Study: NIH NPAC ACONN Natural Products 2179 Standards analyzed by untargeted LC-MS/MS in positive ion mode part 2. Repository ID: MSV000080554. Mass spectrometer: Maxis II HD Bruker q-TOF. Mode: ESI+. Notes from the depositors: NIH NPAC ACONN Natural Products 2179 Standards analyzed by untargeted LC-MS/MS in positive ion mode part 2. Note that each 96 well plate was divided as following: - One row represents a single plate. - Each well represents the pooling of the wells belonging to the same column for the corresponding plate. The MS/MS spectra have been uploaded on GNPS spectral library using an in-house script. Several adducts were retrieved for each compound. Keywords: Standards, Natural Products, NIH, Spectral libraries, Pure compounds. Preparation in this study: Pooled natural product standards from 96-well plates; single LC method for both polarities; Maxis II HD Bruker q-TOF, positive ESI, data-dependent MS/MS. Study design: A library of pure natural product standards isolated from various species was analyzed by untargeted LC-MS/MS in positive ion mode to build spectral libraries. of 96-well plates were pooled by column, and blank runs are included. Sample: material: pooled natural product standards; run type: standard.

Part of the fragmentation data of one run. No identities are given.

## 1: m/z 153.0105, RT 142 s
78.996: 169
97.009: 999
101.013: 132
104.996: 114
108.989: 338
109.012: 137
110.018: 482
118.017: 285
122.972: 350
123.009: 163
139.003: 284
140.980: 270
141.016: 606
141.987: 170

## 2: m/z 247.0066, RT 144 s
90.902: 109
124.999: 110
140.997: 139
143.014: 300
143.984: 233
153.894: 292
155.898: 57
159.008: 999
168.920: 232
168.992: 272
171.905: 400
186.928: 412
187.003: 650
189.914: 182

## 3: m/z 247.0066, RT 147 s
90.903: 155
108.916: 112
125.001: 331
140.996: 226
143.012: 669
143.985: 285
153.896: 363
159.007: 999
168.918: 302
168.991: 578
171.905: 521
186.928: 685
187.002: 913
189.916: 178

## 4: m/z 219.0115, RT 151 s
80.992: 52
97.007: 172
99.006: 150
107.965: 64
115.043: 54
117.015: 64
125.977: 54
134.955: 77
140.997: 211
143.986: 547
158.955: 89
159.008: 999
161.007: 97
219.011: 188

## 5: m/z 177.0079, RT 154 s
77.989: 55
86.003: 272
86.997: 124
95.009: 999
96.005: 195
104.014: 440
105.013: 159
108.996: 89
116.006: 249
117.003: 173
118.000: 79
125.010: 88
146.008: 70
147.006: 85

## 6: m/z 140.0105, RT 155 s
78.996: 621
86.996: 156
97.006: 999
98.971: 149
99.003: 578
100.931: 192
109.006: 281
110.018: 176
110.989: 175
111.006: 133
118.997: 119
124.965: 456
125.003: 245
125.968: 165

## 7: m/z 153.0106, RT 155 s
78.995: 466
97.008: 999
101.013: 205
104.995: 146
109.007: 320
110.017: 163
118.015: 376
123.007: 350
132.018: 144
138.998: 165
140.980: 494
141.015: 514
141.986: 164
150.968: 153

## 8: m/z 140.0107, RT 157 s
75.973: 107
78.996: 395
80.992: 413
88.987: 115
90.989: 119
97.007: 999
99.001: 788
101.995: 159
110.010: 156
118.992: 130
119.017: 200
124.966: 451
125.977: 191
126.999: 99

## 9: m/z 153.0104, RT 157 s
74.930: 162
78.996: 260
79.021: 219
80.022: 169
88.992: 219
97.007: 999
108.959: 240
109.007: 157
110.021: 328
120.989: 141
138.961: 143
140.979: 139
141.006: 163
141.018: 177

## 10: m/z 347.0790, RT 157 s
98.975: 132
131.088: 65
159.119: 70
176.991: 111
195.000: 158
230.055: 107
258.050: 340
259.055: 76
286.048: 283
287.048: 66
303.051: 87
314.041: 186
332.053: 127
347.075: 999

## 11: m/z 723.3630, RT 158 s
79.020: 999
80.018: 44
81.017: 40
85.027: 43
145.053: 44
147.119: 39
163.060: 32
257.229: 89
275.236: 173
303.235: 48
321.243: 307
322.246: 30

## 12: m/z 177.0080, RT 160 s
86.002: 399
86.997: 203
87.997: 96
95.009: 999
96.006: 275
97.004: 170
104.014: 405
105.012: 149
108.993: 78
116.007: 275
117.005: 311
118.001: 136
125.012: 86
146.007: 75

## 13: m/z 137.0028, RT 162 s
76.997: 38
77.987: 369
86.003: 380
86.992: 668
87.994: 75
95.010: 999
95.999: 605
97.004: 77
103.990: 58
104.016: 266
105.002: 78
107.004: 38
116.007: 310
120.965: 33

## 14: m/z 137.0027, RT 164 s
76.997: 71
77.987: 401
86.003: 296
86.992: 999
87.991: 104
94.988: 66
95.009: 358
95.999: 887
97.004: 82
99.006: 134
104.014: 479
113.019: 59
116.006: 133
125.010: 61

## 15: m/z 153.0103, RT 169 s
78.995: 419
88.990: 200
92.947: 164
97.007: 999
99.010: 125
101.014: 418
104.992: 114
106.976: 156
110.017: 316
123.010: 238
131.873: 161
140.981: 237
141.018: 387
141.990: 225

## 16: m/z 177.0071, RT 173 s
77.988: 79
86.003: 238
86.995: 111
87.994: 76
95.009: 999
96.006: 239
104.014: 457
105.013: 152
116.006: 195
117.004: 147
118.002: 100
125.010: 132
126.011: 119
147.007: 115

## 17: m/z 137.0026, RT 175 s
72.988: 45
76.996: 134
77.987: 252
86.002: 312
86.991: 826
87.928: 76
87.990: 109
94.960: 41
95.009: 999
95.998: 666
97.004: 105
104.014: 830
116.005: 203
125.010: 92

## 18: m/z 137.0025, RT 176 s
76.997: 134
77.987: 171
78.987: 70
86.003: 310
86.993: 919
87.927: 65
87.999: 80
95.009: 999
95.999: 899
97.001: 62
102.954: 57
104.015: 419
116.007: 95
125.010: 51

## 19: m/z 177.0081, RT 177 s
76.996: 75
77.990: 95
86.002: 340
86.997: 133
95.009: 999
96.007: 261
97.004: 88
104.014: 571
105.013: 100
116.007: 327
117.004: 164
125.011: 164
126.008: 99
147.006: 142

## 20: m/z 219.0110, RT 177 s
97.006: 144
99.004: 168
124.920: 53
125.970: 91
127.972: 55
134.956: 56
140.993: 48
143.983: 373
144.974: 57
145.979: 72
158.954: 72
159.007: 999
161.001: 49
161.995: 151

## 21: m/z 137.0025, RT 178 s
76.999: 64
77.986: 297
85.986: 118
86.002: 342
86.992: 910
87.993: 59
92.984: 44
95.009: 888
95.999: 999
97.006: 46
102.954: 54
104.013: 396
116.007: 262
125.011: 146

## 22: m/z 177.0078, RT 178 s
76.996: 54
77.993: 51
86.003: 344
86.993: 131
87.997: 59
95.009: 999
96.006: 305
104.015: 362
105.015: 131
108.996: 54
116.007: 235
117.004: 171
126.008: 51
147.007: 155

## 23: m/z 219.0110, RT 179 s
97.006: 76
109.066: 35
134.961: 45
141.001: 143
143.918: 43
143.932: 45
143.983: 731
145.089: 42
145.974: 62
158.957: 128
158.979: 77
159.007: 999
161.999: 75
201.003: 70

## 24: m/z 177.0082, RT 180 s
86.002: 238
86.996: 113
91.053: 43
95.009: 999
96.005: 297
104.014: 323
105.013: 170
108.997: 40
116.005: 166
117.004: 154
117.998: 59
125.011: 99
126.011: 60
147.005: 43

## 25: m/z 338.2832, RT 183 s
70.064: 16
97.075: 27
101.953: 22
116.072: 64
123.092: 22
125.109: 53
142.087: 144
153.126: 16
154.139: 36
166.134: 80
197.972: 20
226.156: 395
227.158: 63
338.281: 999

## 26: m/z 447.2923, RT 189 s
121.066: 95
131.084: 113
145.065: 474
145.100: 128
173.133: 123
187.151: 218
199.078: 88
203.146: 118
215.143: 876
216.149: 163
295.171: 93
401.278: 91
429.281: 195
447.289: 999

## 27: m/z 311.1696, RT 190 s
76.927: 262
79.020: 999
95.085: 156
129.073: 106
131.086: 156
152.944: 86
154.944: 247
172.953: 252
188.966: 146
190.966: 388
215.142: 274
232.956: 137
233.158: 205
250.968: 382

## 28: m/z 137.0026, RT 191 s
72.045: 40
76.997: 57
77.988: 110
85.872: 42
86.001: 162
86.992: 752
87.997: 92
95.009: 999
95.082: 46
95.999: 529
104.016: 367
108.005: 41
116.005: 139
125.011: 131

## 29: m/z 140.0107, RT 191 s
78.997: 232
88.998: 155
95.956: 108
97.007: 815
99.005: 999
107.957: 171
108.970: 70
124.961: 556
124.999: 260
125.974: 93
131.996: 137

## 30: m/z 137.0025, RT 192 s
77.988: 318
81.994: 45
86.002: 266
86.993: 821
87.928: 128
94.884: 100
95.009: 999
95.999: 894
97.004: 172
99.004: 80
104.015: 915
108.011: 138
109.985: 46
116.006: 432

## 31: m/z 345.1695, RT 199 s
83.967: 62
116.989: 47
117.000: 51
121.101: 48
133.100: 50
142.955: 59
144.947: 145
152.936: 52
152.993: 46
157.011: 56
245.047: 58
313.187: 111
321.099: 54
345.168: 999

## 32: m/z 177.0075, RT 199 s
76.997: 78
86.001: 267
86.994: 178
87.996: 71
95.009: 999
96.006: 374
97.005: 84
104.015: 580
105.014: 133
116.005: 238
117.005: 99
118.001: 70
125.011: 110
147.006: 51

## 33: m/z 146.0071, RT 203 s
72.934: 200
77.988: 185
86.000: 199
86.976: 235
86.990: 204
90.922: 130
90.948: 269
95.011: 999
96.002: 272
107.990: 163
108.982: 178
125.011: 353
134.923: 435
143.990: 169

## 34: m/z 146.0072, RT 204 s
70.958: 158
72.932: 754
85.995: 199
86.992: 999
90.947: 293
95.008: 799
95.999: 880
97.007: 169
98.965: 157
116.003: 517
116.911: 484
122.960: 215
134.924: 561
135.919: 162

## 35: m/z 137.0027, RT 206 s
77.987: 345
86.003: 276
86.992: 567
88.001: 166
89.001: 56
92.924: 51
95.008: 999
95.999: 858
97.002: 88
99.006: 85
104.014: 488
109.987: 39
116.005: 160
125.011: 53

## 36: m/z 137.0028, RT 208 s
77.988: 311
80.010: 87
86.002: 414
86.993: 670
87.992: 95
89.997: 50
91.054: 47
95.008: 999
95.999: 465
96.997: 60
102.952: 85
104.014: 516
116.007: 51
125.011: 93

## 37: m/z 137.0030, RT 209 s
71.006: 38
77.987: 286
78.992: 39
86.002: 360
86.992: 917
87.987: 42
94.971: 43
95.010: 999
95.111: 49
95.998: 923
97.962: 40
102.958: 45
104.015: 667
116.005: 114

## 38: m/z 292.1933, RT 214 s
79.052: 153
91.055: 105
105.041: 103
105.069: 999
117.068: 120
118.926: 123
129.066: 127
132.067: 86
133.100: 118
161.138: 172
172.955: 204
172.986: 126
190.965: 146
292.191: 390

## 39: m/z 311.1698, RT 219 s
74.929: 221
76.927: 226
79.021: 999
109.066: 265
143.072: 139
154.942: 660
170.954: 133
172.953: 162
190.965: 590
208.976: 176
215.143: 199
232.954: 263
233.154: 223
250.967: 261

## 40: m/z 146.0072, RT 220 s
71.930: 93
72.937: 186
76.999: 70
86.000: 125
86.993: 618
88.955: 102
90.946: 77
95.008: 999
95.998: 410
97.006: 74
104.014: 406
116.996: 73
134.921: 65
138.970: 63

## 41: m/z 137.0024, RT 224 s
70.968: 32
74.974: 40
77.986: 119
78.989: 38
86.003: 169
86.991: 724
87.930: 77
87.997: 95
95.009: 999
95.998: 423
103.989: 39
104.012: 257
125.008: 42
133.014: 35

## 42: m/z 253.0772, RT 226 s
79.020: 205
86.003: 391
91.048: 259
95.009: 999
104.016: 607
105.070: 395
116.007: 655
117.072: 343
125.011: 445
134.980: 934
137.005: 248
137.028: 208
146.009: 324
152.990: 485

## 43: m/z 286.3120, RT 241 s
75.020: 90
79.021: 100
105.071: 83
107.086: 83
126.989: 65
155.089: 79
157.007: 65
171.115: 224
176.060: 64
183.120: 39
215.146: 79
286.310: 999

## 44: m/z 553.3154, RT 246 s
137.061: 17
215.141: 17
227.200: 25
265.172: 22
271.124: 25
273.117: 18
273.147: 165
274.147: 45
285.145: 21
303.157: 153
321.168: 238
322.173: 38
397.261: 17
553.317: 999

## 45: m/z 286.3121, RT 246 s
72.081: 131
135.081: 110
142.079: 100
167.004: 92
188.117: 47
211.108: 61
268.293: 80
286.309: 999

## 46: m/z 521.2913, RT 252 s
145.108: 13
163.073: 12
258.089: 23
270.313: 20
271.104: 28
271.129: 43
272.142: 23
273.146: 98
288.133: 12
289.142: 46
342.140: 12
431.272: 15
489.264: 13
521.288: 999

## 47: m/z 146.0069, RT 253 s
70.942: 131
76.997: 97
77.989: 225
86.993: 199
95.009: 999
96.000: 381
96.110: 76
97.006: 141
100.946: 45
113.040: 66
117.914: 83
123.966: 78
133.915: 60

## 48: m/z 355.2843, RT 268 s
73.042: 22
77.040: 25
79.022: 119
93.036: 20
96.015: 32
115.060: 21
131.001: 29
137.922: 19
191.989: 18
229.014: 19
236.877: 23
282.288: 17
353.340: 31
355.281: 999

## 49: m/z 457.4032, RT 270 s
71.080: 32
110.059: 53
128.073: 103
146.082: 138
183.172: 48
226.212: 62
240.201: 102
240.234: 999
241.234: 145
327.260: 35
345.273: 110
457.399: 502

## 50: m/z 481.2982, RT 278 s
105.070: 472
123.118: 194
143.086: 199
149.133: 148
173.133: 258
185.130: 198
187.141: 140
215.144: 478
257.149: 172
273.153: 148
419.289: 155
435.294: 448
463.284: 157
481.297: 999

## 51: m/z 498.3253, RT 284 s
105.071: 115
113.023: 57
139.050: 49
151.075: 48
159.119: 50
161.134: 203
169.102: 70
181.100: 57
257.153: 52
275.164: 58
435.289: 127
481.297: 999
482.298: 120
483.302: 63

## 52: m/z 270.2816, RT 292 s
99.046: 488
129.983: 645
172.121: 645
184.978: 999
228.268: 466
255.865: 768

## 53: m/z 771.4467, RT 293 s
215.143: 23
273.146: 115
289.142: 104
290.142: 17
305.136: 14
306.139: 16
307.152: 58
521.283: 28
537.281: 26
538.286: 13
538.315: 14
539.306: 70
540.300: 17
771.450: 999

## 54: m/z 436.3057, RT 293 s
123.089: 169
207.137: 203
213.171: 199
221.191: 75
225.147: 96
252.157: 710
253.162: 192
281.062: 123
287.232: 120
301.216: 91
303.135: 224
324.178: 359
424.161: 219
436.311: 999

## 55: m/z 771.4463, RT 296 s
215.142: 21
273.146: 89
274.153: 20
287.127: 37
289.142: 136
290.143: 41
305.141: 39
307.152: 105
308.154: 21
521.290: 24
537.280: 18
539.298: 168
540.304: 66
771.447: 999

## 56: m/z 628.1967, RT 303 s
73.045: 240
91.057: 297
167.057: 215
223.065: 514
225.043: 906
226.044: 175
285.010: 574
299.062: 999
300.064: 201
355.071: 794
356.070: 205
359.030: 187
371.101: 444
429.087: 176

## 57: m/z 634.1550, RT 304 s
93.069: 25
97.063: 35
175.152: 32
216.184: 27
228.037: 31
263.121: 40
295.221: 31
302.063: 66
313.207: 29
323.190: 36
335.240: 28
362.020: 29
490.931: 31
634.155: 999

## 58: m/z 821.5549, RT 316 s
141.018: 27
141.817: 14
377.993: 17
392.293: 18
413.264: 44
415.276: 12
431.184: 24
431.281: 28
519.420: 12
531.293: 142
532.299: 53
703.535: 61
704.534: 27
821.550: 999

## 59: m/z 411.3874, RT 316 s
95.086: 45
109.102: 999
110.985: 42
119.086: 48
125.098: 41
149.041: 42
151.033: 38
151.145: 48
161.963: 46
253.992: 38
255.957: 49
267.270: 207
355.266: 41
371.284: 45

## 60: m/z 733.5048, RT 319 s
176.992: 11
413.278: 13
427.250: 26
503.187: 12
580.946: 13
615.482: 29
647.471: 37
648.480: 17
648.517: 14
669.437: 35
684.456: 17
689.542: 11
731.513: 12
733.511: 999
